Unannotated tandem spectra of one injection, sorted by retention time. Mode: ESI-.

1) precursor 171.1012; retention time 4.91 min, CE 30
tall (over 30%)	171.101
medium (10 to 30%)	127.075
short (up to 10%)	89.023, 127.111, 153.090

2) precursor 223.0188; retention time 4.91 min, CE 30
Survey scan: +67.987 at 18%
tall (over 30%)	141.015
short (up to 10%)	202.979

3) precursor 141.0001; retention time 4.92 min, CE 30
tall (over 30%)	92.754, 120.041, 132.999

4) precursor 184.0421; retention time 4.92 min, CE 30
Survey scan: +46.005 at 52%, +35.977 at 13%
tall (over 30%)	184.042
short (up to 10%)	70.994, 76.968, 94.979, 113.038, 143.173, 166.031, 182.026

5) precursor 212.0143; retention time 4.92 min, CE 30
tall (over 30%)	92.049, 141.000, 146.096, 148.112
medium (10 to 30%)	136.042, 156.011

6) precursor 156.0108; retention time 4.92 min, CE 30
tall (over 30%)	92.049, 156.011
short (up to 10%)	79.980

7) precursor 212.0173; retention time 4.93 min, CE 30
tall (over 30%)	92.049, 141.000, 146.096, 148.112
medium (10 to 30%)	136.042, 156.011
short (up to 10%)	134.026

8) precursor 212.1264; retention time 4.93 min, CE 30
tall (over 30%)	92.049, 141.000, 146.096, 148.112
medium (10 to 30%)	136.042, 156.011
short (up to 10%)	134.026

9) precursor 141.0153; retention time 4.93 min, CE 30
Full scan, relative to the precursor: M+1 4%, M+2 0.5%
tall (over 30%)	123.393, 138.834, 139.208

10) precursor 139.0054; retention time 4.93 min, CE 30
tall (over 30%)	96.958
medium (10 to 30%)	139.005

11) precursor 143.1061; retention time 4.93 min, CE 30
tall (over 30%)	70.154, 76.158, 79.248, 81.178, 86.454, 134.511, 143.106

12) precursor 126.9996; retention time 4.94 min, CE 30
tall (over 30%)	93.986, 123.774

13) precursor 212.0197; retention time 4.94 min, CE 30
tall (over 30%)	141.000, 146.096, 148.112
medium (10 to 30%)	92.049, 136.042, 156.011
short (up to 10%)	134.027, 197.017

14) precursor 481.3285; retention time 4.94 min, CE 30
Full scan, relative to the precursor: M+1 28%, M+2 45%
tall (over 30%)	94.955, 202.982, 391.232, 468.056

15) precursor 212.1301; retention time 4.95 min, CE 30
tall (over 30%)	141.000, 146.096, 148.112
medium (10 to 30%)	92.049, 136.042, 156.011
short (up to 10%)	134.026

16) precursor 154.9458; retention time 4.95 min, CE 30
tall (over 30%)	154.946
short (up to 10%)	72.991

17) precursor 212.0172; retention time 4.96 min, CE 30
tall (over 30%)	146.096, 148.112
medium (10 to 30%)	92.049, 136.042, 141.000, 156.011
short (up to 10%)	134.027

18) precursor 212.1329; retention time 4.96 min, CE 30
tall (over 30%)	92.049, 141.000, 146.096, 148.111
medium (10 to 30%)	136.042, 156.011
short (up to 10%)	134.027, 212.137

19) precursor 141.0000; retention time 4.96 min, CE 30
tall (over 30%)	79.449, 81.565, 84.423, 90.397, 123.562, 136.139

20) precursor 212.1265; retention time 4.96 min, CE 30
tall (over 30%)	92.049, 141.000, 146.096, 148.112
medium (10 to 30%)	136.042, 156.011
short (up to 10%)	134.026

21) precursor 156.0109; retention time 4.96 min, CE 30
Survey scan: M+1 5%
tall (over 30%)	92.049, 156.011
short (up to 10%)	79.979

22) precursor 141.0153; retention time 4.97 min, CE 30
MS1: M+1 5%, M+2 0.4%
tall (over 30%)	98.954, 109.847, 116.032, 141.018

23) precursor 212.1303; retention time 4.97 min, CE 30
tall (over 30%)	92.049, 141.000, 146.096, 148.112
medium (10 to 30%)	136.042, 156.011
short (up to 10%)	134.027

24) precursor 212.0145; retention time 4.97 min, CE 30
tall (over 30%)	92.049, 141.000, 146.096, 148.112
medium (10 to 30%)	136.042, 156.011
short (up to 10%)	134.027, 212.015

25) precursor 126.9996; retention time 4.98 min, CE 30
tall (over 30%)	78.556, 88.621

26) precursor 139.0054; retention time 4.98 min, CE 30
tall (over 30%)	96.958
medium (10 to 30%)	139.005

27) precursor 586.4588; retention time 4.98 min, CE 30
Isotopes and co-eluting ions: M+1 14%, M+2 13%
tall (over 30%)	140.104, 161.806, 197.190, 240.872, 420.714, 538.947, 550.483

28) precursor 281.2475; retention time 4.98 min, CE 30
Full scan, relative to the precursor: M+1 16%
tall (over 30%)	281.247
short (up to 10%)	197.029

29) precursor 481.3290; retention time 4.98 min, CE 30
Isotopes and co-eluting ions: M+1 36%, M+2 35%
tall (over 30%)	110.005, 201.255, 275.080, 302.362, 391.236, 441.938

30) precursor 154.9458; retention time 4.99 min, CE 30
tall (over 30%)	154.946
short (up to 10%)	72.991, 92.076, 107.125, 114.030, 133.043

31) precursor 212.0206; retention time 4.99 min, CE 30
tall (over 30%)	92.049, 141.000, 146.096, 148.112
medium (10 to 30%)	136.042, 156.011
short (up to 10%)	134.027

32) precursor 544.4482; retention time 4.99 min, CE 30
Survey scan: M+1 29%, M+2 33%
tall (over 30%)	203.159, 287.732, 304.194, 504.317

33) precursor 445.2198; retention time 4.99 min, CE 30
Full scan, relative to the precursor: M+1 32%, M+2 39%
tall (over 30%)	313.255, 331.266
medium (10 to 30%)	415.313

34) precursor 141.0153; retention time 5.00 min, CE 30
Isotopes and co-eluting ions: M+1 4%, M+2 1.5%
tall (over 30%)	94.066, 98.032

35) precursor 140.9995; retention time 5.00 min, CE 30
tall (over 30%)	71.837, 98.609, 99.005

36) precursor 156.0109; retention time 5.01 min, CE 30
tall (over 30%)	92.049, 156.011
short (up to 10%)	78.971

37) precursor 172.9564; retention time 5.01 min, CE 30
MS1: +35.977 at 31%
tall (over 30%)	154.946
medium (10 to 30%)	172.956

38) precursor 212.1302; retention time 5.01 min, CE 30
tall (over 30%)	92.049, 141.000, 146.096, 148.112
medium (10 to 30%)	136.042, 156.011
short (up to 10%)	134.027

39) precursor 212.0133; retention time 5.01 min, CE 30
tall (over 30%)	92.049, 141.000, 146.096, 148.112
medium (10 to 30%)	136.042, 156.011
short (up to 10%)	134.027, 212.017

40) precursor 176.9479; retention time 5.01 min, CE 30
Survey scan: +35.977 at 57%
tall (over 30%)	156.941
medium (10 to 30%)	158.937, 176.948
short (up to 10%)	94.979

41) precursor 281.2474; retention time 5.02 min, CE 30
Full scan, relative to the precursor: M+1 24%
tall (over 30%)	281.247

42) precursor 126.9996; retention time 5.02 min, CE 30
tall (over 30%)	79.957, 91.656

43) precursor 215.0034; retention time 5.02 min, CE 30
tall (over 30%)	154.946
medium (10 to 30%)	147.100, 149.115, 172.957, 196.993
short (up to 10%)	93.052

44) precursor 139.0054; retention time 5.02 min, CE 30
tall (over 30%)	96.958, 139.005
short (up to 10%)	94.972, 123.990

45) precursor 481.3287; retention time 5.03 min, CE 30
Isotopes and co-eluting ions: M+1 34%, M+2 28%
tall (over 30%)	119.948, 176.781, 201.153, 252.071, 391.233, 462.923

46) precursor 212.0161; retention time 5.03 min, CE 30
tall (over 30%)	92.049, 141.000, 146.096, 148.112
medium (10 to 30%)	136.042, 156.011

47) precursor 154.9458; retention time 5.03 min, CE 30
tall (over 30%)	154.946
short (up to 10%)	72.992, 112.848, 147.998

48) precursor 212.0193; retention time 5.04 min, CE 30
tall (over 30%)	92.049, 141.000, 146.096, 148.112
medium (10 to 30%)	136.042, 156.011
short (up to 10%)	134.027

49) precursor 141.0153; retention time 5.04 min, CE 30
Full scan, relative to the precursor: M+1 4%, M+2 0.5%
tall (over 30%)	80.910, 97.051, 112.997

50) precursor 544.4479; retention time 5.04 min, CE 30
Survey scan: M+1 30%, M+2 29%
tall (over 30%)	73.062, 304.227, 377.248, 457.076

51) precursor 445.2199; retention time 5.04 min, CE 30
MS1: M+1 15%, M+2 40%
tall (over 30%)	313.255, 331.266
medium (10 to 30%)	202.995, 415.306
short (up to 10%)	93.024, 120.833, 385.687

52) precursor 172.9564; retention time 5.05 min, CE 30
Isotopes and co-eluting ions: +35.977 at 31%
tall (over 30%)	154.946
medium (10 to 30%)	172.956

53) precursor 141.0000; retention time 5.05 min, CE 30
tall (over 30%)	98.849, 107.307, 137.055

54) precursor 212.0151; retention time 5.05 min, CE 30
tall (over 30%)	92.049, 141.000, 146.096, 148.112
medium (10 to 30%)	136.042, 156.011
short (up to 10%)	134.027, 212.013

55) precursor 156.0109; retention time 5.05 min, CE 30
tall (over 30%)	92.049, 156.011
short (up to 10%)	79.980

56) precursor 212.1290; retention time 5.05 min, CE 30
tall (over 30%)	92.049, 141.000, 146.096, 148.112
medium (10 to 30%)	136.042, 156.011

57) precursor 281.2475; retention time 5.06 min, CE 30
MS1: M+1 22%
tall (over 30%)	281.247
short (up to 10%)	140.919

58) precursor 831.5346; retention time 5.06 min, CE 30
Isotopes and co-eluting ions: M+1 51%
tall (over 30%)	269.248, 749.532
short (up to 10%)	152.994

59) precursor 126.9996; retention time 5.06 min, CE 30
tall (over 30%)	77.684, 79.103

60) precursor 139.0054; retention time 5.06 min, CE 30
tall (over 30%)	96.958
medium (10 to 30%)	139.005

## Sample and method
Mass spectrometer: Thermo Q Exactive Plus Orbitrap
Method: CSH, negative mode
Run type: pooled QC
This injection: material: Jejunum
Project: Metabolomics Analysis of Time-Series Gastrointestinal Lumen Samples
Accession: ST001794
